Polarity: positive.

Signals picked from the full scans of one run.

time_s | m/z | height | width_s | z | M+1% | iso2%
1003 | 665.468 | 5.3e1 | 5 | - | - | -
1003 | 837.601 | 3.9e1 | 9 | - | - | -
1003 | 416.304 | 3.6e1 | 4 | - | - | -
1003 | 113.130 | 3.5e1 | 3 | - | - | -
1003 | 411.358 | 9.6e1 | 7 | - | - | -
1003 | 555.446 | 9.4e1 | 6 | - | - | -
1003 | 654.546 | 7.4e1 | 5 | - | - | -
1003 | 623.614 | 6.3e1 | 6 | - | - | -
1003 | 749.528 | 6.2e1 | 5 | - | - | -
1003 | 702.680 | 4.1e1 | 4 | - | - | -
1003 | 182.188 | 3.3e1 | 7 | - | - | -
1004 | 504.431 | 1.0e2 | 9 | - | - | -
1004 | 783.568 | 9.6e1 | 5 | - | - | -
1004 | 509.457 | 8.4e1 | 3 | - | - | -
1004 | 595.594 | 6.3e1 | 5 | - | - | -
1004 | 638.658 | 6.0e1 | 5 | - | - | -
1004 | 395.327 | 5.9e1 | 9 | - | - | -
1004 | 576.532 | 1.2e2 | 4 | - | - | -
1004 | 544.451 | 8.5e1 | 11 | - | - | -
1004 | 784.597 | 6.7e1 | 5 | - | - | -
1004 | 672.634 | 6.1e1 | 5 | - | - | -
1004 | 740.621 | 5.6e1 | 9 | - | - | -
1004 | 291.250 | 4.9e1 | 17 | - | - | -
1004 | 677.654 | 4.7e1 | 7 | - | - | -
1004 | 215.121 | 3.5e1 | 11 | - | - | -
1004 | 404.302 | 3.3e1 | 5 | - | - | -
1004 | 251.181 | 3.2e1 | 3 | - | - | -
1005 | 601.488 | 1.3e2 | 8 | - | - | -
1005 | 517.436 | 1.3e2 | 5 | - | - | -
1005 | 557.454 | 1.2e2 | 3 | - | - | -
1005 | 657.543 | 1.1e2 | 7 | - | - | -
1005 | 558.467 | 1.0e2 | 17 | - | - | -
1005 | 372.318 | 7.1e1 | 6 | - | - | -
1005 | 596.489 | 6.7e1 | 12 | - | - | -
1005 | 429.319 | 6.2e1 | 4 | - | - | -
1005 | 472.369 | 4.5e1 | 8 | - | - | -
1005 | 398.352 | 3.5e1 | 5 | - | - | -
1005 | 379.299 | 1.4e2 | 54 | - | - | -
1005 | 577.527 | 1.3e2 | 4 | - | - | -
1005 | 513.412 | 1.2e2 | 28 | 1 | 46 | -
1005 | 588.521 | 1.2e2 | 5 | - | - | -
1005 | 506.445 | 1.0e2 | 15 | - | - | -
1005 | 664.659 | 8.3e1 | 7 | - | - | -
1005 | 610.613 | 8.0e1 | 5 | - | - | -
1005 | 669.563 | 7.1e1 | 4 | - | - | -
1005 | 683.550 | 6.9e1 | 5 | - | - | -
1005 | 729.591 | 4.9e1 | 4 | - | - | -
1006 | 587.482 | 1.3e2 | 12 | - | - | -
1006 | 554.542 | 9.9e1 | 4 | - | - | -
1006 | 510.482 | 9.2e1 | 5 | - | - | -
1006 | 624.623 | 8.0e1 | 9 | - | - | -
1006 | 381.312 | 7.5e1 | 16 | - | - | -
1006 | 788.598 | 6.3e1 | 3 | - | - | -
1006 | 630.475 | 5.9e1 | 4 | - | - | -
1006 | 689.526 | 5.0e1 | 3 | - | - | -
1006 | 816.630 | 4.6e1 | 3 | - | - | -
1006 | 691.661 | 4.1e1 | 4 | - | - | -
1006 | 761.572 | 3.9e1 | 5 | - | - | -
1006 | 455.385 | 1.4e2 | 6 | - | - | -
1006 | 589.502 | 1.3e2 | 5 | - | - | -
1006 | 650.629 | 1.1e2 | 7 | - | - | -
1006 | 492.422 | 9.8e1 | 10 | - | - | -
1006 | 530.435 | 9.3e1 | 7 | - | - | -
1006 | 626.526 | 8.8e1 | 4 | - | - | -
1006 | 502.415 | 7.9e1 | 7 | - | - | -
1006 | 630.588 | 7.2e1 | 3 | - | - | -
1006 | 671.561 | 7.2e1 | 6 | - | - | -
1006 | 609.598 | 6.4e1 | 6 | - | - | -
1006 | 369.308 | 6.4e1 | 11 | - | - | -
1006 | 660.495 | 5.3e1 | 8 | - | - | -
1006 | 434.353 | 5.2e1 | 6 | - | - | -
1006 | 707.501 | 5.1e1 | 3 | - | - | -
1006 | 661.641 | 4.8e1 | 5 | - | - | -
1007 | 552.527 | 1.3e2 | 5 | - | - | -
1007 | 672.565 | 1.3e2 | 5 | - | - | -
1007 | 380.314 | 8.3e1 | 8 | - | - | -
1007 | 651.655 | 4.4e1 | 4 | - | - | -
1007 | 925.263 | 4.3e1 | 3 | - | - | -
1007 | 358.257 | 3.9e1 | 8 | - | - | -
1007 | 539.434 | 8.5e1 | 3 | - | - | -
1007 | 516.429 | 7.7e1 | 6 | - | - | -
1007 | 367.307 | 7.5e1 | 4 | - | - | -
1007 | 354.284 | 5.8e1 | 3 | - | - | -
1007 | 385.297 | 5.7e1 | 4 | - | - | -
1007 | 693.549 | 4.7e1 | 4 | - | - | -
1008 | 634.615 | 1.1e2 | 8 | - | - | -
1008 | 627.518 | 1.0e2 | 4 | - | - | -
1008 | 425.371 | 9.3e1 | 9 | - | - | -
1008 | 420.346 | 4.1e1 | 10 | - | - | -
1008 | 571.460 | 1.4e2 | 6 | - | - | -
1008 | 608.591 | 1.4e2 | 6 | - | - | -
1008 | 459.352 | 1.3e2 | 4 | - | - | -
1008 | 522.483 | 1.1e2 | 12 | - | - | -
1008 | 657.535 | 1.1e2 | 4 | - | - | -
1008 | 429.304 | 6.6e1 | 4 | - | - | -
1008 | 705.515 | 5.7e1 | 6 | - | - | -
1008 | 427.388 | 5.4e1 | 8 | - | - | -
1008 | 924.260 | 5.2e1 | 7 | - | - | -
1008 | 654.204 | 4.7e1 | 4 | - | - | -
1008 | 383.328 | 4.5e1 | 4 | - | - | -
1008 | 704.525 | 4.3e1 | 4 | - | - | -
1008 | 541.538 | 4.2e1 | 10 | - | - | -
1009 | 545.445 | 1.2e2 | 6 | - | - | -
1009 | 466.407 | 1.2e2 | 6 | - | - | -
1009 | 520.466 | 1.1e2 | 17 | - | - | -
1009 | 560.500 | 8.8e1 | 5 | - | - | -
1009 | 540.432 | 8.6e1 | 4 | - | - | -
1009 | 744.583 | 8.6e1 | 16 | - | - | -
1009 | 698.606 | 8.4e1 | 3 | - | - | -
1009 | 676.643 | 8.2e1 | 4 | - | - | -
1009 | 422.355 | 7.8e1 | 6 | - | - | -
1009 | 457.340 | 7.3e1 | 12 | - | - | -
1009 | 405.306 | 7.2e1 | 9 | - | - | -
1009 | 486.377 | 6.7e1 | 4 | - | - | -
1009 | 511.481 | 6.0e1 | 10 | - | - | -
1009 | 749.528 | 5.0e1 | 4 | - | - | -
1009 | 716.691 | 4.5e1 | 8 | - | - | -
1009 | 654.218 | 4.5e1 | 4 | - | - | -
1009 | 705.677 | 3.4e1 | 3 | - | - | -
1009 | 496.446 | 1.2e2 | 3 | - | - | -
1009 | 630.579 | 9.6e1 | 14 | - | - | -
1009 | 380.319 | 9.2e1 | 8 | - | - | -
1009 | 313.231 | 6.3e1 | 14 | - | - | -
1009 | 690.681 | 6.0e1 | 6 | - | - | -
1009 | 336.295 | 4.4e1 | 4 | - | - | -
1009 | 382.326 | 3.7e1 | 9 | - | - | -
1010 | 615.501 | 1.3e2 | 6 | - | - | -
1010 | 527.420 | 1.3e2 | 13 | - | - | -
1010 | 533.463 | 9.8e1 | 5 | - | - | -
1010 | 532.462 | 8.7e1 | 4 | - | - | -
1010 | 715.600 | 7.8e1 | 5 | - | - | -
1010 | 514.423 | 7.5e1 | 7 | - | - | -
1010 | 659.606 | 4.5e1 | 3 | - | - | -
1010 | 103.957 | 3.4e1 | 7 | - | - | -
1010 | 494.432 | 1.3e2 | 5 | - | - | -
1010 | 605.531 | 1.3e2 | 4 | - | - | -
1010 | 516.422 | 8.8e1 | 3 | - | - | -
1010 | 471.355 | 8.1e1 | 3 | - | - | -
1010 | 633.596 | 7.3e1 | 6 | - | - | -
1010 | 460.356 | 6.0e1 | 4 | - | - | -
1010 | 472.373 | 5.5e1 | 4 | - | - | -
1010 | 413.376 | 3.8e1 | 10 | - | - | -
1011 | 381.314 | 8.5e1 | 14 | - | - | -
1011 | 474.377 | 7.9e1 | 4 | - | - | -
1011 | 354.281 | 6.2e1 | 10 | - | - | -
1011 | 802.614 | 4.2e1 | 7 | - | - | -
1011 | 926.249 | 3.5e1 | 4 | - | - | -
1011 | 555.450 | 1.0e2 | 3 | - | - | -
1011 | 593.568 | 9.9e1 | 6 | - | - | -
1011 | 520.471 | 9.1e1 | 4 | - | - | -
1011 | 659.516 | 8.9e1 | 9 | - | - | -
1011 | 746.564 | 8.5e1 | 20 | - | - | -
1011 | 511.393 | 7.1e1 | 8 | - | - | -
1011 | 584.594 | 4.4e1 | 6 | - | - | -
1012 | 607.546 | 1.3e2 | 5 | - | - | -
1012 | 554.551 | 9.9e1 | 4 | - | - | -
1012 | 639.517 | 8.7e1 | 4 | - | - | -
1012 | 533.364 | 6.7e1 | 8 | - | - | -
1012 | 495.344 | 5.8e1 | 4 | - | - | -
1012 | 588.444 | 5.7e1 | 4 | - | - | -
1012 | 832.635 | 4.3e1 | 7 | - | - | -
1012 | 773.607 | 3.7e1 | 7 | - | - | -
1012 | 628.529 | 1.4e2 | 15 | - | - | -
1012 | 657.544 | 1.2e2 | 7 | - | - | -
1012 | 613.496 | 1.2e2 | 9 | - | - | -
1012 | 424.363 | 1.1e2 | 12 | - | - | -
1012 | 610.611 | 1.0e2 | 10 | 1 | 55 | -
1012 | 439.382 | 1.0e2 | 17 | - | - | -
1012 | 367.300 | 7.2e1 | 7 | - | - | -
1012 | 666.671 | 6.4e1 | 5 | - | - | -
1012 | 661.615 | 6.2e1 | 7 | - | - | -
1012 | 697.588 | 5.8e1 | 4 | - | - | -
1012 | 727.602 | 5.7e1 | 4 | - | - | -
1012 | 833.232 | 4.5e1 | 15 | - | - | -
1012 | 402.281 | 4.4e1 | 3 | - | - | -
1012 | 834.229 | 4.3e1 | 8 | - | - | -
1013 | 700.567 | 1.4e2 | 12 | - | - | -
1013 | 560.488 | 1.1e2 | 4 | - | - | -
1013 | 599.491 | 1.1e2 | 4 | - | - | -
1013 | 519.447 | 1.1e2 | 4 | - | - | -
1013 | 583.486 | 1.0e2 | 8 | - | - | -
1013 | 747.563 | 6.0e1 | 15 | - | - | -
1013 | 832.224 | 5.1e1 | 8 | - | - | -
1013 | 772.600 | 4.2e1 | 7 | - | - | -
1013 | 739.630 | 4.2e1 | 3 | - | - | -
1013 | 363.287 | 3.6e1 | 4 | - | - | -
1013 | 730.700 | 3.6e1 | 5 | - | - | -
1013 | 393.307 | 1.3e2 | 13 | - | - | -
1013 | 585.483 | 1.2e2 | 4 | - | - | -
1013 | 544.463 | 8.2e1 | 3 | - | - | -
1013 | 403.298 | 8.0e1 | 9 | - | - | -
1013 | 526.522 | 6.8e1 | 4 | - | - | -
1013 | 695.583 | 5.7e1 | 3 | - | - | -
1013 | 730.556 | 4.8e1 | 5 | - | - | -
1013 | 355.285 | 4.4e1 | 5 | - | - | -
1014 | 702.538 | 1.3e2 | 17 | - | - | -
1014 | 559.457 | 1.2e2 | 4 | - | - | -
1014 | 582.578 | 1.0e2 | 4 | - | - | -
1014 | 366.311 | 9.9e1 | 14 | - | - | -
1014 | 664.664 | 8.4e1 | 4 | - | - | -
